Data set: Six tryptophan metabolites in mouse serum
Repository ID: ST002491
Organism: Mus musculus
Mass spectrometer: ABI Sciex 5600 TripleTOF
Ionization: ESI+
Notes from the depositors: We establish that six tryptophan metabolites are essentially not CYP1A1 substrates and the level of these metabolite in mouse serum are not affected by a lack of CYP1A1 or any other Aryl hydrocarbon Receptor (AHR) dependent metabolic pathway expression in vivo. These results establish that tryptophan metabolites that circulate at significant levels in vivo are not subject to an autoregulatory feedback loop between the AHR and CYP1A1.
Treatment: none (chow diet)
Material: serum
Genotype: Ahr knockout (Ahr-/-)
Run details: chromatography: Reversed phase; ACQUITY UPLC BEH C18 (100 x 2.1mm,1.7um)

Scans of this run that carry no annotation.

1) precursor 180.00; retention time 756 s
(73.0273 21), (108.0837 100), (133.0806 83)

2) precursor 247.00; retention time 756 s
(97.0973 17), (98.9600 26), (105.0676 27),
(107.0830 55), (119.0888 29), (121.1021 19),
(124.0856 20), (131.0909 71), (133.0944 41),
(147.1173 11), (158.9775 33), (171.1007 23),
(173.1285 46), (187.1487 36), (201.1647 25),
(229.0233 27), (229.1378 100), (229.1499 40)

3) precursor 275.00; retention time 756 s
(69.0707 5), (107.0862 9), (125.0939 20),
(139.9868 10), (147.1190 8), (171.1027 78),
(173.1322 6), (221.1603 13), (229.1579 13),
(257.1741 100), (257.2075 7), (257.2278 14)

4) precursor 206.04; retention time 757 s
(73.0290 100)

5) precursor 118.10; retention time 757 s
(55.0604 7), (55.9329 7), (58.0649 100),
(59.0723 24), (59.9303 14), (61.9294 8),
(71.9300 15), (72.9359 33), (76.9326 11),
(89.9413 10)

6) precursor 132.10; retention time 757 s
(61.9284 25), (62.9289 100), (63.9282 15),
(71.9240 16), (72.9365 60), (73.9374 36),
(89.9379 9), (90.9018 6), (103.9569 58)

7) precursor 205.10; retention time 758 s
(123.0826 30), (149.0234 100), (149.1364 67),
(159.1125 52)

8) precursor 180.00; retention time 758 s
(122.1042 100)

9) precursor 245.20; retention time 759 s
(105.0736 11), (131.0800 12), (143.0788 100),
(155.0848 26), (156.9791 59), (199.1084 44),
(199.1213 29), (203.8700 30), (209.1683 30),
(216.8794 31), (227.0127 63), (227.1371 16),
(227.1828 95)

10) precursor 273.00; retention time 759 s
(81.0715 26), (85.0630 31), (98.9648 54),
(115.9653 54), (123.1147 28), (126.9628 28),
(129.0725 29), (135.1186 49), (139.9857 59),
(142.0709 30), (143.0045 60), (157.0935 42),
(183.1192 45), (187.1429 46), (199.1532 59),
(223.1026 100), (228.1946 76), (235.1642 51)

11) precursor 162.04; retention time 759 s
(70.0628 17), (73.0279 100), (88.0742 8),
(98.9602 8), (99.9681 11), (116.0695 35),
(134.1048 6), (144.0724 4)

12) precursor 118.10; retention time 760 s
(55.9314 7), (58.0646 100), (58.9403 6),
(59.0725 19), (59.9290 18), (61.9275 6),
(71.9285 16), (72.9362 30), (76.9316 16),
(89.9388 10)

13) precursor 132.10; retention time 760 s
(61.9309 8), (62.9282 100), (71.9287 17),
(72.9359 17), (73.9357 13), (90.9010 24),
(102.9515 5), (103.9496 25), (103.9586 10),
(113.9539 5)

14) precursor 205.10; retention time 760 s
(93.0701 24), (115.0550 27), (119.0807 27),
(121.0985 100), (123.0823 32), (131.0509 9),
(131.0824 38), (143.0737 10), (143.0863 40),
(177.0738 33), (187.1478 11)

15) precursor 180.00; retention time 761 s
(73.0281 100)

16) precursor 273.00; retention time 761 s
(67.0520 23), (69.0689 8), (93.0695 27),
(95.0868 37), (105.0720 29), (127.0518 11),
(135.1136 11), (141.0757 45), (157.1049 36),
(159.1177 36), (175.1472 50), (194.9280 40),
(219.1775 14), (228.1974 100)

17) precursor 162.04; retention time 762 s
(70.0638 8), (70.0687 5), (72.0431 7),
(73.0280 100), (102.9315 6), (116.0690 33),
(116.0804 5), (134.1056 5), (146.0974 19)

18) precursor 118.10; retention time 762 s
(55.9344 10), (58.0640 100), (59.0723 31),
(59.9306 4), (61.9263 7), (71.9299 19),
(72.9375 29), (76.9333 11), (89.9395 8)

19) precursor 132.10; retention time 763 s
(62.9268 100), (72.9258 17), (72.9348 28),
(73.9385 17), (89.9381 37), (90.8981 18),
(103.9522 20), (103.9587 30)

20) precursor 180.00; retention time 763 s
(73.0301 48), (108.0775 58), (120.9516 100),
(122.1057 62)

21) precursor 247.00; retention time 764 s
(91.0552 44), (98.9603 46), (105.0664 28),
(111.0799 28), (121.1095 51), (124.0840 44),
(131.0867 34), (133.1040 46), (135.1157 23),
(143.0796 40), (145.1027 100), (159.1181 34),
(169.0982 26), (187.1442 46), (201.1315 77),
(201.1709 42), (229.1524 55), (229.1622 30)

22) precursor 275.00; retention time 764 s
(55.0549 76), (67.0527 48), (83.0885 61),
(105.0708 64), (109.1023 56), (125.0972 70),
(153.0227 41), (171.1004 72), (175.1453 55),
(178.9174 33), (201.1592 35), (211.1358 36),
(211.1510 72), (215.1417 73), (257.1573 100),
(257.1722 33), (257.1882 40), (257.2362 67)

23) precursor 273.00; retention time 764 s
(79.0536 13), (107.0863 30), (119.0824 48),
(120.8751 65), (145.0976 35), (147.1177 36),
(161.1334 37), (165.0695 57), (187.1120 40),
(205.1589 21), (211.1588 96), (213.1599 43),
(227.1414 67), (228.1964 100), (255.1227 71),
(255.1407 71), (255.1712 47)

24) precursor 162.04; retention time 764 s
(70.0629 10), (73.0279 100), (98.9614 11),
(113.9593 9), (116.0716 52), (130.0615 5),
(134.1041 5), (144.0634 8), (147.0991 10)

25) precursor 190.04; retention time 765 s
(79.0580 100)

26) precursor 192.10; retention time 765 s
(136.0835 100)

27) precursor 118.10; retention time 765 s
(55.9332 11), (58.0650 100), (59.0730 28),
(59.9300 11), (71.9304 13), (72.9356 41),
(76.9338 7), (89.9403 14)

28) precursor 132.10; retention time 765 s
(61.9321 19), (62.9273 100), (71.9249 6),
(71.9323 4), (72.9343 72), (73.9352 17),
(73.9479 13), (86.0952 14), (90.9008 14),
(90.9455 19), (102.9559 15)

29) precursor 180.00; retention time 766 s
(67.0544 30), (108.0768 38), (162.1395 100)

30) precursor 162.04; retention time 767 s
(70.0660 20), (73.0292 100), (116.0696 44),
(116.0742 9), (134.0803 7)

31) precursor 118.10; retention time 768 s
(55.0580 4), (55.9316 16), (57.9326 7),
(58.0657 100), (59.0727 28), (59.9289 18),
(71.9267 16), (72.9360 44), (76.9311 19),
(89.9360 6)

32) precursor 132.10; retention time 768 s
(62.9281 100), (71.9256 23), (72.9269 47),
(73.9351 12), (86.0622 29), (89.9380 7),
(103.9508 21), (103.9609 21), (130.0703 24)

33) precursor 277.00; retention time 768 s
(67.0541 8), (105.0651 5), (123.0410 17),
(145.1007 4), (165.0508 9), (193.0858 4),
(207.0995 66), (241.1594 7), (249.1468 100),
(259.1673 5)

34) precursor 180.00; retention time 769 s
(180.1058 100)

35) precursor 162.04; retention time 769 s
(57.9375 9), (58.9429 6), (70.0621 10),
(73.0279 100), (91.0520 5), (116.0521 8),
(116.0720 62), (144.0628 9), (146.0964 15)

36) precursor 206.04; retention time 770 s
(73.0295 100)

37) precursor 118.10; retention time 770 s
(55.9355 7), (56.9389 5), (58.0648 100),
(59.0732 23), (59.9291 10), (61.9270 9),
(71.9283 8), (72.9340 12), (72.9384 10),
(76.9324 14)

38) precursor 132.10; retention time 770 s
(62.9277 100), (72.9385 34), (73.9361 5),
(86.0957 15), (88.0122 7), (103.9544 28)

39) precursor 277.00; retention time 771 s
(55.0561 21), (93.0686 29), (121.1019 16),
(129.0674 13), (149.1001 23), (159.0805 14),
(165.0589 24), (167.1054 14), (175.1091 35),
(187.1566 20), (199.0270 16), (207.0987 62),
(231.1771 23), (233.1655 40), (241.1288 41),
(249.1561 100), (259.1317 88), (259.1703 18)

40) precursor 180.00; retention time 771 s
(65.0395 36), (108.0820 93), (124.0854 100)

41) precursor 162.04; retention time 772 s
(70.0608 5), (73.0287 100), (91.0572 11),
(98.9585 12), (116.0694 45), (144.0639 14),
(146.0914 22), (147.1057 36)

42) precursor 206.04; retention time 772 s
(73.0258 55), (129.9704 25), (135.1160 100)

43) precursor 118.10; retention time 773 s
(55.9357 13), (58.0648 100), (59.0730 32),
(59.9306 10), (71.9298 10), (72.9366 32),
(76.9314 11), (89.9380 6)

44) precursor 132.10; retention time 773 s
(61.9270 26), (62.9272 100), (71.9268 16),
(72.9275 8), (72.9363 16), (73.9363 8),
(89.9319 33), (92.0621 9), (103.9478 14),
(103.9592 24)

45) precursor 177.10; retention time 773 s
(57.9352 14), (59.9312 29), (65.0377 69),
(77.0340 33), (91.0530 68), (92.0580 36),
(93.0310 9), (94.9023 92), (107.0826 29),
(119.0861 21), (121.1017 42), (129.0652 22),
(131.0864 11), (135.9179 44), (143.0838 11),
(149.0219 100), (149.0889 92), (159.1123 12)

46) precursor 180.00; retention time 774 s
(81.0648 58), (91.0592 31), (107.0548 33),
(108.0796 100)

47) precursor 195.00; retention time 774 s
(51.0203 11), (55.0531 13), (69.0675 9),
(77.0379 43), (79.0563 7), (91.0500 11),
(93.0716 11), (95.0480 36), (105.0712 11),
(117.0653 8), (121.0271 74), (121.0660 9),
(135.1111 12), (139.0427 12), (149.0532 19),
(163.0710 26), (167.0734 100), (177.1298 5)

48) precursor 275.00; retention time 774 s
(55.0539 16), (67.0514 7), (97.0956 21),
(125.0954 45), (137.0971 20), (145.0984 5),
(149.0777 10), (161.1352 22), (171.1009 100),
(184.0852 12), (204.9977 24), (215.1855 37),
(219.1001 6), (229.1723 58), (247.1799 27),
(257.1372 20), (257.1736 76), (257.1975 31)

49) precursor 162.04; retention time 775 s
(57.9373 6), (70.0684 32), (73.0290 100),
(99.9665 4), (115.9619 6), (116.0673 68),
(116.0755 15), (129.0681 10), (131.0707 10),
(144.0661 7), (147.1045 7)

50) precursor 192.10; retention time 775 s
(150.9046 100)

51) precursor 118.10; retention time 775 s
(55.9348 12), (58.0643 100), (59.0725 37),
(59.9293 17), (71.9300 13), (72.9356 23),
(76.9327 35), (89.9418 11)

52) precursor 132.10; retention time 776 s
(61.9281 10), (62.9288 100), (63.9302 16),
(71.9281 5), (72.9316 14), (73.9392 19),
(89.9378 8), (90.9055 8), (90.9382 15),
(103.9567 56)

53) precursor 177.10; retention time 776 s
(55.9398 8), (72.9388 9), (77.0376 13),
(79.0540 4), (89.9358 14), (91.0558 50),
(93.0730 24), (94.9003 49), (130.0795 11),
(135.9244 75), (135.9327 12), (149.0227 100),
(159.0807 19)

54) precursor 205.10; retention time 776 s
(55.0523 40), (79.0550 18), (80.0612 36),
(91.0530 38), (93.0689 26), (105.0714 68),
(115.0570 100), (119.0845 65), (123.0803 22),
(143.0749 64), (145.1023 48), (149.0235 24)

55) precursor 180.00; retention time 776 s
(96.9382 100)

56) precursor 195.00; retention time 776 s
(65.0390 21), (77.0379 62), (89.0631 12),
(93.0689 12), (95.0485 73), (95.0868 25),
(111.0491 7), (121.0312 77), (125.0623 25),
(131.0554 15), (135.1173 19), (136.0476 11),
(139.1147 8), (149.0600 64), (163.0694 8),
(163.0807 48), (167.0730 100), (177.0873 13)

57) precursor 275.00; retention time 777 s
(55.0515 27), (81.0729 16), (95.0870 22),
(109.0994 5), (115.0547 19), (119.0812 5),
(125.0980 30), (128.0593 15), (163.1135 6),
(171.1023 33), (173.0894 23), (184.1219 12),
(187.0747 18), (187.1133 18), (215.8644 26),
(229.0305 7), (248.1627 14), (257.1739 100)

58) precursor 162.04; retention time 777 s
(70.0635 17), (73.0281 100), (98.9647 16),
(115.9644 9), (116.0694 16), (116.0807 6),
(146.0959 25)

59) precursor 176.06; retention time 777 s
(134.9235 18), (149.1035 26), (160.1082 100)

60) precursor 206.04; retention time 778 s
(160.0948 100)

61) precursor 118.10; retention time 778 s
(55.9339 5), (58.0646 100), (59.0720 21),
(59.9285 13), (61.9262 9), (71.9277 10),
(72.9364 21), (76.9306 15)

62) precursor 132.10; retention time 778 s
(61.9257 13), (62.9289 100), (63.9257 10),
(72.9359 36), (73.9399 7), (89.9365 12),
(90.8989 4), (102.9521 9), (103.9514 9)

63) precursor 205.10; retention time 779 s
(79.0540 45), (103.0230 30), (115.0519 32),
(117.0637 32), (121.0985 22), (123.0774 100),
(127.0509 23), (128.0640 34), (131.0833 46),
(145.1000 12), (149.0252 86), (159.1087 38),
(203.0052 43)

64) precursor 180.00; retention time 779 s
(180.0871 40), (180.1022 100), (180.1657 60)

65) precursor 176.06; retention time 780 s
(79.0541 73), (93.9037 100), (116.0542 89),
(143.0821 25)

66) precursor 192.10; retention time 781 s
(56.9691 69), (84.9607 21), (117.0638 74),
(119.0430 100), (133.9038 27)

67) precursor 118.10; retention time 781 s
(55.9340 10), (58.0643 100), (59.0732 28),
(59.9304 10), (61.9249 4), (71.9295 8),
(72.9364 26), (76.9313 12), (89.9440 4)

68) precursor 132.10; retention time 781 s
(61.9265 6), (62.9290 100), (62.9392 20),
(72.9293 9), (73.9342 5), (89.9369 32),
(90.9051 25), (103.9558 51)

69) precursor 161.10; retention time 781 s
(74.9386 7), (77.0390 7), (91.0525 8),
(102.0476 9), (105.0632 26), (105.0698 13),
(117.0703 14), (119.0843 25), (119.0892 9),
(128.0617 10), (131.0517 10), (133.0673 19),
(146.0829 15), (161.1003 100)

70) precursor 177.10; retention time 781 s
(55.9303 11), (77.0402 8), (91.0526 49),
(94.9005 100), (98.9585 9), (105.0655 10),
(121.0251 23), (121.0986 10), (128.9674 21),
(131.0888 11), (135.1160 22), (135.9272 88),
(148.0884 11), (149.0223 58), (149.0326 17),
(177.1014 19)

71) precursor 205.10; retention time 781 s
(57.0730 26), (77.0365 69), (79.0535 70),
(91.0543 70), (123.0770 100), (129.0716 96),
(131.0888 26), (139.9847 27), (145.1032 34),
(149.0246 62), (188.0690 31)

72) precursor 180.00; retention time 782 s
(134.0933 100)

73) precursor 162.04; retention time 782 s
(70.0678 21), (73.0268 100), (98.9601 13),
(116.0706 65), (147.1074 7), (153.0237 14)

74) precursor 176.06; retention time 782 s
(117.0714 100), (146.0956 74)
